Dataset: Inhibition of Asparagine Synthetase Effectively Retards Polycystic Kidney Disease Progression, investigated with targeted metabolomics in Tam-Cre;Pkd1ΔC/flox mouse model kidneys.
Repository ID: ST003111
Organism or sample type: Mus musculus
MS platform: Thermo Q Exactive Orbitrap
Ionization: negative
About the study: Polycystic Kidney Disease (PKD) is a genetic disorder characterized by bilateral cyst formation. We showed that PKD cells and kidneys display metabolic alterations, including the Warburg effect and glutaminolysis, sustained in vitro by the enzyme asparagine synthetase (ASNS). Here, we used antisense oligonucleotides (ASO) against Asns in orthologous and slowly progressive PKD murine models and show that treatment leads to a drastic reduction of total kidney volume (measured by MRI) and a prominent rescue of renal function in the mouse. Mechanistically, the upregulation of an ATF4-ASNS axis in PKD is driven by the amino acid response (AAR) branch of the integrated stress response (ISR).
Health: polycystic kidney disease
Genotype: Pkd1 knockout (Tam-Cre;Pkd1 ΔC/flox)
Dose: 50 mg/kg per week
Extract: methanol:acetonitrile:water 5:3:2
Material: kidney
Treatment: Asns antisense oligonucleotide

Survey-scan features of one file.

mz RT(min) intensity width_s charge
464.315 2.10 8.5e4 4 -
687.578 2.10 7.8e4 3 -
261.985 2.10 6.9e4 7 -
855.594 2.10 6.3e4 5 -
83.025 2.11 4.3e5 2 -
806.498 2.11 4.1e5 10 1
395.244 2.11 2.2e5 1 -
412.171 2.11 1.7e5 7 -
177.092 2.11 1.1e5 1 -
387.275 2.11 7.4e4 5 -
373.135 2.11 7.1e4 7 -
241.145 2.11 6.2e4 4 -
373.223 2.11 6.1e4 4 -
489.147 2.11 5.9e4 8 -
251.060 2.11 2.4e5 1 -
195.139 2.11 2.2e5 2 -
97.328 2.11 1.7e5 3 -
315.197 2.11 1.5e5 1 -
430.182 2.11 1.2e5 11 -
287.186 2.11 9.7e4 2 -
832.513 2.11 9.1e4 11 -
624.352 2.11 7.5e4 4 -
93.824 2.11 6.9e4 2 -
287.223 2.11 6.6e4 4 -
912.576 2.12 1.2e5 11 1
248.080 2.12 7.4e4 2 -
373.045 2.12 7.0e4 1 -
384.258 2.12 6.8e4 1 -
314.242 2.12 6.6e4 3 -
389.255 2.12 6.0e4 2 -
759.566 2.12 4.5e5 11 -
223.134 2.12 2.8e5 1 -
357.247 2.12 2.4e5 13 -
435.278 2.12 1.9e5 9 -
375.278 2.12 1.8e5 8 -
479.321 2.12 1.7e5 2 -
341.233 2.12 1.7e5 1 -
343.107 2.12 1.5e5 1 -
578.347 2.12 1.3e5 3 -
418.271 2.12 1.0e5 6 -
159.066 2.12 9.4e4 1 -
385.171 2.12 8.5e4 4 -
358.122 2.12 8.3e4 12 -
273.098 2.12 8.2e4 4 -
351.189 2.12 7.3e4 3 -
297.207 2.12 7.2e4 5 -
343.231 2.12 7.2e4 2 -
389.341 2.12 6.1e4 2 -
271.148 2.12 5.3e4 2 -
786.508 2.13 3.9e5 13 1
366.164 2.13 3.8e5 11 -
243.160 2.13 1.7e5 2 -
869.610 2.13 1.6e5 4 -
359.262 2.13 1.2e5 5 -
313.202 2.13 1.1e5 3 -
399.239 2.13 9.4e4 5 -
295.086 2.13 8.5e4 4 -
327.181 2.13 7.3e4 1 -
225.150 2.13 6.3e4 5 -
245.103 2.13 6.1e4 11 -
371.138 2.13 5.9e5 12 1
429.180 2.13 5.8e5 15 -
325.079 2.13 1.6e5 1 -
590.446 2.13 1.4e5 1 -
222.077 2.13 1.3e5 1 -
384.178 2.13 1.1e5 7 -
119.035 2.13 1.1e5 29 -
375.314 2.13 5.9e4 5 -
253.123 2.14 2.5e5 1 -
169.123 2.14 1.8e5 4 -
219.103 2.14 1.6e5 1 -
375.309 2.14 1.5e5 2 -
207.139 2.14 1.5e5 2 -
355.107 2.14 8.4e4 10 -
384.175 2.14 7.6e4 9 -
285.207 2.14 3.6e5 2 1
434.266 2.14 2.1e5 1 -
299.223 2.14 1.7e5 2 -
374.245 2.14 1.6e5 1 -
420.251 2.14 1.2e5 1 -
351.217 2.14 1.2e5 2 -
365.232 2.14 8.9e4 3 -
249.150 2.14 7.3e4 1 -
358.250 2.14 6.3e4 7 -
489.213 2.14 6.3e4 1 -
99.045 2.14 5.4e4 2 -
371.244 2.15 5.4e5 1 1
566.346 2.15 4.6e5 2 1
556.318 2.15 9.5e4 1 -
863.487 2.15 9.0e4 1 -
387.239 2.15 6.9e4 3 -
604.462 2.15 3.3e5 1 1
839.487 2.15 3.1e5 1 -
378.294 2.15 2.1e5 15 -
375.257 2.15 1.4e5 17 -
541.305 2.15 1.1e5 1 -
114.020 2.15 8.1e4 2 -
406.307 2.15 5.9e4 6 -
241.181 2.16 3.8e5 3 -
631.516 2.16 2.1e5 1 1
96.167 2.16 1.8e5 1 -
523.294 2.16 1.3e5 2 -
736.520 2.16 1.0e5 2 -
652.383 2.16 9.7e4 8 -
365.199 2.16 6.7e4 5 -
820.563 2.16 5.9e4 1 -
319.231 2.16 5.9e4 1 -
389.273 2.16 3.7e5 16 1
293.176 2.16 1.5e5 2 -
389.284 2.16 1.2e5 4 -
565.396 2.16 1.1e5 2 -
307.205 2.16 1.1e5 4 -
585.492 2.16 9.5e4 1 -
612.387 2.16 7.3e4 3 -
551.362 2.16 6.7e4 5 -
587.239 2.17 7.6e4 5 -
574.451 2.17 6.0e5 1 1
419.283 2.17 2.3e5 8 -
618.481 2.17 1.9e5 2 -
343.267 2.17 1.8e5 9 -
253.181 2.17 1.3e5 4 -
619.481 2.17 1.3e5 2 -
289.087 2.17 1.1e5 1 -
461.349 2.17 7.9e4 8 -
655.356 2.17 7.4e4 3 -
91.305 2.17 6.4e4 5 -
315.145 2.17 6.1e4 3 -
367.249 2.17 6.1e4 2 -
383.175 2.18 6.2e5 13 -
443.196 2.18 5.3e5 12 1
194.082 2.18 4.6e5 1 -
965.428 2.18 4.0e5 2 1
297.171 2.18 2.7e5 1 -
421.299 2.18 2.3e5 6 -
361.278 2.18 2.1e5 7 -
412.172 2.18 2.1e5 8 -
403.252 2.18 1.8e5 13 -
413.166 2.18 1.3e5 13 -
687.578 2.18 1.2e5 7 -
372.294 2.18 6.4e4 4 -
778.514 2.18 6.2e5 1 1
446.170 2.18 3.9e5 18 -
417.268 2.18 2.9e5 11 -
509.261 2.18 2.8e5 8 1
353.207 2.18 2.0e5 8 -
91.022 2.18 1.8e5 1 -
547.422 2.18 1.2e5 9 -
433.263 2.18 7.9e4 8 -
389.342 2.18 7.3e4 5 -
91.305 2.18 6.3e4 2 -
311.296 2.18 6.2e4 3 -
341.251 2.18 5.7e4 2 -
352.202 2.19 5.0e5 10 -
327.218 2.19 2.1e5 2 -
93.501 2.19 2.1e5 1 -
653.358 2.19 2.0e5 6 -
455.267 2.19 9.6e4 4 -
93.612 2.19 9.6e4 1 -
593.390 2.19 9.1e4 5 -
471.263 2.19 8.3e4 3 -
431.177 2.19 6.5e4 4 -
791.487 2.19 4.7e5 2 1
405.304 2.19 2.8e5 9 -
844.513 2.19 1.7e5 1 -
501.344 2.19 1.4e5 1 -
503.163 2.19 1.2e5 4 -
348.203 2.19 7.5e4 2 -
417.322 2.19 6.8e4 3 -
473.385 2.19 6.1e5 15 -
403.325 2.19 4.8e5 13 -
171.139 2.19 4.6e5 1 -
611.402 2.19 4.4e5 8 1
311.223 2.19 2.7e5 5 -
525.435 2.19 2.7e5 1 1
597.368 2.19 1.6e5 10 -
467.232 2.19 1.4e5 7 -
421.148 2.19 1.2e5 15 -
309.207 2.19 8.5e4 8 -
219.088 2.19 8.0e4 13 -
724.520 2.19 7.5e4 2 -
430.871 2.20 4.5e5 1 -
426.877 2.20 3.3e5 1 -
617.482 2.20 3.1e5 6 -
381.195 2.20 2.5e5 9 -
389.331 2.20 2.3e5 7 -
476.876 2.20 2.0e5 1 -
316.908 2.20 1.9e5 1 -
474.879 2.20 1.8e5 1 -
579.357 2.20 1.8e5 9 -
318.905 2.20 1.7e5 1 -
486.898 2.20 1.2e5 1 -
589.470 2.20 1.1e5 1 -
515.236 2.20 1.1e5 5 -
253.144 2.20 1.1e5 1 -
452.295 2.20 1.0e5 6 -
892.606 2.20 1.0e5 3 -
536.406 2.20 9.8e4 15 -
114.934 2.20 6.2e5 4 -
866.590 2.20 2.0e5 6 1
408.268 2.20 1.4e5 5 -
385.260 2.20 1.1e5 4 -
654.360 2.20 9.0e4 6 -
427.201 2.20 7.0e4 2 -
222.121 2.20 5.9e4 2 -
775.548 2.20 5.7e4 2 -
391.289 2.21 2.5e5 12 -
779.590 2.21 1.2e5 5 1
611.329 2.21 9.3e4 4 -
387.276 2.21 7.3e4 2 -
389.325 2.21 5.3e5 32 -
587.471 2.21 4.7e5 1 -
315.254 2.21 3.5e5 2 -
225.150 2.21 3.2e5 3 -
450.297 2.21 3.0e5 8 -
917.428 2.21 3.0e5 2 1
368.219 2.21 2.2e5 11 -
563.381 2.21 2.0e5 1 -
299.223 2.21 1.7e5 3 -
93.021 2.21 1.3e5 5 -
677.449 2.21 1.3e5 5 -
407.283 2.21 1.2e5 8 -
297.280 2.21 1.2e5 5 -
127.040 2.21 8.5e4 3 -
204.377 2.21 7.7e4 1 -
78.919 2.22 5.3e5 22 -
90.946 2.22 5.1e5 2 -
96.503 2.22 3.5e5 2 -
365.203 2.22 1.6e5 4 -
339.236 2.22 1.5e5 7 -
183.139 2.22 1.3e5 5 -
224.028 2.22 1.2e5 4 -
821.517 2.22 1.1e5 1 -
305.186 2.22 9.0e4 2 -
390.294 2.22 8.6e4 3 -
535.403 2.22 2.9e5 7 -
392.317 2.22 2.7e5 34 -
97.328 2.22 2.6e5 5 -
404.292 2.22 2.5e5 9 -
123.902 2.22 1.3e5 7 -
308.198 2.22 1.3e5 13 -
299.044 2.22 1.3e5 2 -
134.047 2.22 1.3e5 18 -
298.047 2.22 1.3e5 4 -
743.194 2.22 1.3e5 4 -
363.185 2.22 1.2e5 13 -
393.312 2.22 1.1e5 4 -
737.495 2.22 9.4e4 4 -
233.155 2.23 5.6e5 1 -
249.150 2.23 5.1e5 1 -
88.167 2.23 4.2e5 2 -
796.512 2.23 3.9e5 2 -
783.501 2.23 3.8e5 7 -
808.513 2.23 2.6e5 4 1
241.056 2.23 2.1e5 4 -
322.216 2.23 2.0e5 1 -
88.279 2.23 1.9e5 2 -
507.304 2.23 1.6e5 1 -
93.020 2.23 1.4e5 1 -
404.328 2.23 1.3e5 4 -
93.836 2.23 1.3e5 2 -
390.329 2.23 1.1e5 9 -
858.522 2.23 1.1e5 1 -
80.917 2.23 6.5e5 5 -
611.037 2.23 3.9e5 1 -
387.097 2.23 3.8e5 4 1
240.059 2.23 3.1e5 5 -
93.725 2.23 3.0e5 2 -
791.543 2.23 1.8e5 5 1
597.021 2.23 1.6e5 1 -
457.212 2.23 1.4e5 8 -
118.016 2.23 8.8e4 6 -
745.192 2.23 5.8e4 2 -
149.010 2.24 6.4e5 4 -
855.502 2.24 3.0e5 1 1
535.413 2.24 2.5e5 8 -
749.532 2.24 2.4e5 9 -
325.238 2.24 1.6e5 2 -
157.051 2.24 1.3e5 2 -
225.025 2.24 1.2e5 4 -
191.108 2.24 1.1e5 1 -
760.513 2.24 1.1e5 2 -
99.020 2.24 9.1e4 4 -
454.274 2.24 2.9e5 19 -
97.328 2.24 2.9e5 3 -
789.548 2.24 2.2e5 4 -
724.988 2.24 1.7e5 4 2
240.063 2.24 1.5e5 5 -
333.247 2.24 1.3e5 2 -
378.301 2.24 1.1e5 9 -
150.009 2.24 1.0e5 3 -
225.062 2.24 1.0e5 4 -
521.397 2.24 9.9e4 11 -
93.824 2.24 9.1e4 5 -
307.205 2.24 8.7e4 4 -
903.525 2.24 8.6e4 5 -
90.059 2.24 8.4e4 6 -
724.519 2.24 7.8e4 4 -
721.146 2.24 6.1e5 2 1
812.535 2.24 3.9e5 5 -
835.533 2.24 3.7e5 5 1
116.926 2.24 3.2e5 2 -
645.531 2.24 3.1e5 1 1
786.529 2.24 3.0e5 4 1
740.524 2.24 2.9e5 14 -
243.197 2.24 2.8e5 1 -
451.291 2.24 2.5e5 11 -
388.155 2.24 2.2e5 1 -
375.278 2.24 2.0e5 12 -
537.311 2.24 1.4e5 1 -
405.286 2.24 1.2e5 12 -
723.479 2.24 9.5e4 3 -
390.295 2.24 9.2e4 1 -
784.505 2.24 8.7e4 6 -
742.539 2.24 7.3e4 2 -
495.318 2.24 7.2e4 2 -
719.149 2.25 6.2e5 4 -
83.025 2.25 5.8e5 1 -
720.150 2.25 4.8e5 3 -
469.283 2.25 2.6e5 10 -
136.863 2.25 1.9e5 3 -
342.247 2.25 8.4e4 3 -
671.466 2.25 7.4e4 6 -
495.300 2.25 7.1e4 9 -
116.926 2.25 3.7e5 5 -
93.021 2.25 1.3e5 2 -
383.280 2.25 8.1e4 1 -
870.621 2.25 8.0e4 1 -
160.038 2.25 7.6e4 4 -
91.305 2.25 5.9e4 5 -
91.058 2.26 6.1e5 1 -
723.516 2.26 3.9e5 7 -
96.615 2.26 1.7e5 3 -
302.234 2.26 1.5e5 1 -
175.113 2.26 1.1e5 1 -
96.727 2.26 1.0e5 3 -
127.040 2.26 9.7e4 2 -
779.590 2.26 7.7e4 11 -
97.579 2.26 6.9e4 33 -
714.508 2.26 2.2e5 8 1
774.543 2.26 1.9e5 9 -
295.228 2.26 1.8e5 2 -
741.527 2.26 1.6e5 5 -
248.582 2.26 1.4e5 4 -
287.223 2.26 9.6e4 2 -
902.522 2.26 9.2e4 9 -
241.217 2.26 8.0e4 11 -
117.056 2.26 7.2e4 2 -
727.003 2.26 7.1e4 3 -
75.009 2.26 7.1e4 2 -
397.254 2.26 7.1e4 2 -
283.228 2.26 6.1e4 1 -
85.501 2.27 6.1e5 2 -
327.254 2.27 4.2e5 1 -
788.544 2.27 3.7e5 6 -
166.994 2.27 3.1e5 68 -
325.079 2.27 2.9e5 1 -
85.612 2.27 2.8e5 1 -
136.863 2.27 1.7e5 2 -
765.507 2.27 1.5e5 8 -
481.303 2.27 1.1e5 7 -
160.937 2.27 8.2e4 5 -
343.177 2.27 8.2e4 8 -
743.523 2.27 1.8e5 5 -
196.029 2.27 1.1e5 4 -
719.466 2.27 1.1e5 7 -
424.274 2.27 9.0e4 3 -
136.965 2.27 7.6e4 4 -
93.949 2.27 7.2e4 2 -
386.274 2.28 1.1e5 2 -
496.247 2.28 5.8e4 3 -
91.170 2.28 6.5e5 2 -
834.577 2.28 1.5e5 1 -
390.329 2.28 1.1e5 9 -
204.881 2.28 9.8e4 2 -
345.168 2.28 9.5e4 4 -
97.066 2.28 6.1e4 2 -
758.477 2.29 5.3e5 1 -
919.444 2.29 1.8e5 3 -
368.193 2.29 1.6e5 9 -
725.996 2.29 1.5e5 6 -
831.503 2.29 1.4e5 2 1
761.534 2.29 1.2e5 3 -
409.262 2.29 9.6e4 3 -
813.540 2.29 9.0e4 4 -
342.178 2.29 3.7e5 16 -
97.947 2.29 2.8e5 2 -
98.059 2.29 1.3e5 1 -
524.242 2.29 1.3e5 11 -
197.155 2.29 1.2e5 2 -
599.508 2.29 1.2e5 2 -
390.294 2.29 8.3e4 4 -
74.025 2.29 6.3e4 4 -
314.242 2.29 5.5e4 2 -
392.284 2.29 2.5e5 43 -
241.108 2.29 7.4e4 3 -
91.170 2.30 4.1e5 1 -
487.419 2.30 8.8e4 6 -
515.235 2.30 8.6e4 2 -
389.348 2.30 8.0e4 3 -
119.035 2.30 8.0e4 3 -
